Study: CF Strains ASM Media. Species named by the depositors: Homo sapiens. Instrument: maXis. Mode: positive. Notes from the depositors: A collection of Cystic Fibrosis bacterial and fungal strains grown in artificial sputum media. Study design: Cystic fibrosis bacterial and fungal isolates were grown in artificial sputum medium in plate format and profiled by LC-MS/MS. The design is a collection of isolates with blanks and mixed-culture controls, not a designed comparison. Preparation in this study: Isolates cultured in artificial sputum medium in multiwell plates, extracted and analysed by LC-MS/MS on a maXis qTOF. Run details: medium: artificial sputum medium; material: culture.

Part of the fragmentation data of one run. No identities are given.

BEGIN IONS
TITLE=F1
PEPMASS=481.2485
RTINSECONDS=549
102.063 7
193.086 6
238.223 6
275.086 13
341.323 7
360.378 8
425.186 10
464.515 7
479.024 7
481.247 100
END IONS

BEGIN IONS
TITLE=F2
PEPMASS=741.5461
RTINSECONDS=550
184.075 100
306.278 23
381.297 97
558.485 23
599.503 31
601.519 53
603.533 78
604.536 50
682.474 75
683.483 26
END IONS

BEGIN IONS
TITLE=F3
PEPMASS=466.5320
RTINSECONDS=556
109.109 11
152.076 12
205.014 12
226.037 13
239.150 10
282.280 13
427.728 11
461.744 11
465.018 12
466.534 100
END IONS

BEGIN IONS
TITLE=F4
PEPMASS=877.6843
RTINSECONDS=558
109.100 8
139.073 9
184.075 100
279.013 9
284.007 8
295.220 9
511.557 8
741.545 8
742.533 8
877.682 14
END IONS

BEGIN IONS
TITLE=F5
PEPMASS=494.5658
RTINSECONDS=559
86.111 8
184.076 9
223.180 9
242.244 9
270.222 8
386.202 8
491.397 8
492.531 10
492.561 9
494.565 100
END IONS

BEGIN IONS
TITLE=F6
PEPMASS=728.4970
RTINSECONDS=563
175.133 44
184.075 100
186.128 18
233.176 23
244.178 24
339.286 34
589.535 17
590.507 17
726.565 17
728.502 40
END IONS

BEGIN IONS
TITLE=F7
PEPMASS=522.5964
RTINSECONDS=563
181.110 13
257.198 12
260.126 13
282.273 14
282.310 14
336.219 11
437.311 12
461.364 12
483.419 14
522.594 100
END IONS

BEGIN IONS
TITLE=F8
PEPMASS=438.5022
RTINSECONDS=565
162.133 14
178.068 13
183.006 12
184.075 12
214.255 12
242.281 12
243.145 15
341.874 11
378.854 12
438.502 100
END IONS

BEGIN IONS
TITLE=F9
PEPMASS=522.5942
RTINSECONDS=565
109.105 9
110.058 8
124.047 9
133.064 11
189.126 10
238.211 8
271.340 9
361.268 8
394.338 12
522.598 100
END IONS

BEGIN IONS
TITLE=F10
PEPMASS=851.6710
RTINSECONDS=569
184.074 100
185.078 9
305.982 10
361.288 7
500.868 7
504.340 8
723.667 8
807.998 14
808.998 10
848.633 9
END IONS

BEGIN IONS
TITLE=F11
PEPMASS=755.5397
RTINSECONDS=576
117.094 7
146.981 6
175.132 7
184.075 100
186.125 7
215.144 11
233.174 10
244.168 11
273.185 6
697.483 9
END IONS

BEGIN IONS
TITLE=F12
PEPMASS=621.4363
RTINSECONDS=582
115.075 41
141.016 43
157.122 47
242.900 35
264.270 95
604.599 43
605.607 36
619.357 100
619.465 38
621.443 38
END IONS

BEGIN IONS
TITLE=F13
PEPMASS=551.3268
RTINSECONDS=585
151.114 5
206.104 4
234.133 4
242.296 5
264.267 21
265.272 7
278.283 5
298.353 8
337.190 4
551.325 100
END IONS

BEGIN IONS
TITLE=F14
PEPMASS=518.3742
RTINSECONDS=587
305.130 25
361.193 100
361.248 12
362.201 21
417.257 37
473.315 29
474.271 13
515.345 15
516.363 12
516.515 13
END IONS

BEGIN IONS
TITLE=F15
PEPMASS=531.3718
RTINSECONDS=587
111.119 11
305.131 29
361.193 100
362.198 12
417.254 39
418.261 22
473.279 11
474.327 16
495.300 15
531.372 14
END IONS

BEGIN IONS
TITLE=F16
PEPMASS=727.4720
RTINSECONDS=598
87.046 43
184.075 100
200.125 34
203.131 47
229.140 34
261.171 36
685.433 72
686.441 46
725.558 40
727.470 50
END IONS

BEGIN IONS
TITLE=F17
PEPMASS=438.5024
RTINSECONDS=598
81.073 19
86.098 15
163.122 18
186.182 15
188.034 11
242.287 12
266.256 11
387.370 13
420.409 14
438.501 100
END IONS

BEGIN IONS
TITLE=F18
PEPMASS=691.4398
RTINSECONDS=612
184.073 24
251.094 29
264.262 25
269.105 27
325.156 32
632.426 24
688.437 24
689.442 33
689.493 40
691.447 100
END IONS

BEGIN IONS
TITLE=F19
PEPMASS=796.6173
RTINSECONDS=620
95.055 17
117.094 17
146.985 19
183.841 18
184.075 100
654.541 19
666.477 17
686.433 16
794.487 25
796.617 22
END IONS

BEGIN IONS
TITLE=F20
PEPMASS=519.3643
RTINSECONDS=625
251.045 21
307.103 23
309.843 13
363.173 26
407.237 22
459.406 14
516.352 16
517.372 12
517.452 15
519.362 100
END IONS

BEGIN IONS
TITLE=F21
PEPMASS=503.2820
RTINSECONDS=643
87.982 12
126.978 10
142.161 12
247.210 12
256.000 9
417.183 11
457.281 14
458.273 14
501.434 10
503.280 100
END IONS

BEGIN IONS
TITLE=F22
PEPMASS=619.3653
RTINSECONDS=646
140.109 20
334.196 20
340.347 20
348.147 23
407.307 20
540.005 22
559.512 29
572.182 20
574.363 28
619.362 100
END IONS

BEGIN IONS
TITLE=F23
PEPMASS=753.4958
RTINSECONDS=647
146.985 22
184.074 100
185.088 14
216.148 13
551.503 14
570.522 16
590.556 15
668.485 14
711.376 21
712.372 20
END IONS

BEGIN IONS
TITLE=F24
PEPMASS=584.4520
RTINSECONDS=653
71.914 45
100.087 43
112.001 42
124.110 96
135.121 45
253.285 51
282.278 71
299.302 68
311.297 100
423.165 44
END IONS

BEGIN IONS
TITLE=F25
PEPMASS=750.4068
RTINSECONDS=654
87.046 19
184.074 68
534.325 16
542.479 15
709.381 100
710.382 47
711.380 61
712.398 15
748.526 18
748.637 16
END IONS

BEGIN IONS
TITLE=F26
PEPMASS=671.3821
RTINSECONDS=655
87.050 9
117.094 9
157.131 12
203.940 9
302.166 9
545.910 9
613.327 9
651.489 9
669.448 10
671.382 100
END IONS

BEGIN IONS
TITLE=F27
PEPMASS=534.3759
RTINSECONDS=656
97.102 13
180.175 12
270.336 13
282.280 100
282.330 15
284.295 22
299.305 19
382.808 13
398.364 13
532.535 34
END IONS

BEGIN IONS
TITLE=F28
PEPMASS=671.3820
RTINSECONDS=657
87.043 18
117.090 10
232.772 9
265.145 9
279.090 10
311.256 16
411.337 11
646.416 10
669.724 9
671.383 100
END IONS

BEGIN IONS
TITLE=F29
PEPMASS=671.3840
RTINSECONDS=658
87.043 13
123.089 12
203.128 12
283.269 22
310.282 12
391.261 12
431.238 13
487.334 13
669.530 13
671.380 100
END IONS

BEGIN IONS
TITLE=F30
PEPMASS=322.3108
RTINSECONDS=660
55.950 15
97.052 23
110.062 15
122.096 10
124.076 10
138.109 9
224.087 12
282.319 10
296.208 10
322.309 100
END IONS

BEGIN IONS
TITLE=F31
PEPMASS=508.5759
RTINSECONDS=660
87.046 15
125.130 16
137.051 13
180.888 13
228.228 14
256.265 21
271.111 14
473.436 14
506.565 18
508.581 100
END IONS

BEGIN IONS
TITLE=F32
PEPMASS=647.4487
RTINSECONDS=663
162.909 8
211.061 7
252.274 7
262.261 10
264.269 20
265.273 14
535.325 21
537.265 9
537.385 7
647.445 100
END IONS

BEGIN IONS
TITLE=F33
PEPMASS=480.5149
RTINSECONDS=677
88.079 11
226.268 14
256.261 14
257.271 16
270.310 11
282.314 12
285.321 11
294.315 11
475.489 12
480.515 100
END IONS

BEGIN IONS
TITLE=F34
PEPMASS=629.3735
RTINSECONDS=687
80.950 6
162.998 5
172.983 5
183.109 5
184.076 5
318.210 10
458.291 5
513.425 5
627.565 5
629.371 100
END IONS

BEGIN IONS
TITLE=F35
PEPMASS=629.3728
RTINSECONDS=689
117.093 11
254.958 4
307.197 4
373.233 7
386.260 4
409.264 4
552.344 4
572.392 4
626.667 4
629.372 100
END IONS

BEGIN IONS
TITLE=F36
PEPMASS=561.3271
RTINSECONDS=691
158.965 15
227.198 17
249.154 16
282.282 25
287.993 17
506.869 16
516.320 16
559.380 87
559.519 100
561.323 66
END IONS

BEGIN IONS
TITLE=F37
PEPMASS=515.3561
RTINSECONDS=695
85.031 11
123.122 11
135.008 10
147.112 11
185.078 11
205.040 11
249.083 12
284.261 11
428.794 12
515.357 100
END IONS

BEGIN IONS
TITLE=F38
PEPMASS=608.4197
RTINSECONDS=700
207.104 11
227.199 12
240.086 14
282.270 13
300.786 13
430.030 12
454.309 12
532.544 12
606.563 31
608.421 100
END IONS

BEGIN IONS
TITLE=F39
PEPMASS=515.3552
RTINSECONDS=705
177.112 14
226.932 16
256.262 21
257.268 14
283.267 15
428.802 15
444.834 13
450.149 19
513.525 20
515.356 100
END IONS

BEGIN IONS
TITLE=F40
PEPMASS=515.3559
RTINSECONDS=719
102.916 11
205.112 14
214.154 12
257.080 15
382.297 11
424.245 16
469.317 11
471.294 13
513.429 14
515.354 100
END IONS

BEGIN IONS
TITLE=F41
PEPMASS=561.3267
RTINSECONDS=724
196.986 10
281.296 10
282.281 11
431.032 10
433.044 10
557.504 10
559.389 82
559.517 56
559.581 18
561.327 100
END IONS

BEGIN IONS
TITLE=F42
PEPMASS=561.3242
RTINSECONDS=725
138.912 14
264.275 16
284.295 14
310.311 14
379.191 14
387.230 15
515.313 49
559.380 88
559.518 57
561.324 100
END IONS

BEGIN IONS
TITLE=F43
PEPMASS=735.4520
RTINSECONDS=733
90.977 12
118.056 10
166.060 10
184.074 100
185.083 16
186.088 12
365.988 12
383.328 10
439.227 11
735.450 49
END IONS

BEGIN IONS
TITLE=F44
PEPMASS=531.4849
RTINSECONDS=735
107.067 11
177.056 11
190.040 11
226.959 11
326.859 12
395.796 11
451.774 12
528.514 11
529.557 12
531.488 100
END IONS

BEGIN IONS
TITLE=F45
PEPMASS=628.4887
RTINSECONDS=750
218.930 9
299.088 10
302.138 11
362.353 12
528.916 12
560.500 100
561.505 34
562.500 15
591.499 10
626.332 10
END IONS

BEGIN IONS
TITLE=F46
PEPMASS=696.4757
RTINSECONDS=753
147.122 10
189.165 10
203.138 14
536.331 9
560.270 8
560.499 100
561.510 17
562.505 9
612.458 7
639.489 8
END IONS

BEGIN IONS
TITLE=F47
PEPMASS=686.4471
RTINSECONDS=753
87.047 14
109.105 18
153.157 15
455.123 14
560.505 100
560.715 14
561.501 59
561.564 14
562.509 15
684.583 14
END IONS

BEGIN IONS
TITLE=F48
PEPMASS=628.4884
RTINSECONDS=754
213.146 6
245.223 5
341.364 5
559.607 5
560.502 100
561.096 6
561.508 22
562.512 23
626.381 5
626.612 5
END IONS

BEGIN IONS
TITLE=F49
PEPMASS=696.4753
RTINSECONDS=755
135.082 8
286.316 8
311.288 11
417.240 9
433.247 8
559.501 9
560.503 100
560.988 8
561.506 36
561.594 9
END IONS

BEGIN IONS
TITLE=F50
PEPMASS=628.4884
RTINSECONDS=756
139.097 5
153.054 5
195.168 4
263.091 5
313.295 5
434.075 5
560.501 100
560.568 7
561.505 38
562.514 11
END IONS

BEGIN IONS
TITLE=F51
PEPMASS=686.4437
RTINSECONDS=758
147.049 14
316.213 18
365.197 15
441.169 14
560.366 15
560.503 100
561.503 27
562.522 38
656.161 17
686.438 17
END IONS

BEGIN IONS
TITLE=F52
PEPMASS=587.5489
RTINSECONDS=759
118.971 13
135.008 13
175.036 12
184.894 18
308.289 12
354.040 15
446.051 14
454.254 15
474.367 12
587.550 100
END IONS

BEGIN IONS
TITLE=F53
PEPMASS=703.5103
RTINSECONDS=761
109.102 13
155.035 16
184.074 39
265.252 11
291.159 14
489.961 12
559.378 13
561.543 12
591.386 20
703.509 100
END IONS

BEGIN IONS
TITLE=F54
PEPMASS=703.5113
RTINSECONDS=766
121.070 12
125.004 11
166.034 11
184.074 80
218.919 11
417.269 11
434.282 11
667.781 14
701.532 18
703.513 100
END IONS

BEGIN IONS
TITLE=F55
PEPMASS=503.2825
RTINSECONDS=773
120.149 12
225.118 12
234.179 13
412.285 14
432.457 15
457.277 13
457.356 12
494.314 14
500.526 16
503.279 100
END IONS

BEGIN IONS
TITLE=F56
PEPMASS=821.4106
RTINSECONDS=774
87.045 10
156.141 17
159.100 9
181.158 8
200.123 11
215.144 9
685.434 100
686.438 31
687.442 12
788.455 9
END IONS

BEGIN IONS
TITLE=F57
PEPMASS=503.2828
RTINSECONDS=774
163.000 12
183.055 13
264.266 13
264.938 10
403.250 12
457.275 27
458.280 15
501.358 19
501.417 15
503.284 100
END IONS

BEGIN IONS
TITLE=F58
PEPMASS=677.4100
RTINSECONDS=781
439.204 11
495.266 59
496.268 16
551.329 100
552.331 22
607.393 92
608.394 21
663.452 72
664.457 14
677.410 15
END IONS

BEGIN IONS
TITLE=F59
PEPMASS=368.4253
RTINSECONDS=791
82.947 14
90.979 11
163.013 11
184.075 14
184.886 12
264.269 11
313.174 12
324.328 26
325.337 13
368.424 100
END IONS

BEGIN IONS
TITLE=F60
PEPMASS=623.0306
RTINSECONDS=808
124.083 25
411.966 31
431.771 25
445.769 25
476.980 25
477.987 73
540.009 62
558.015 32
621.397 30
623.034 100
END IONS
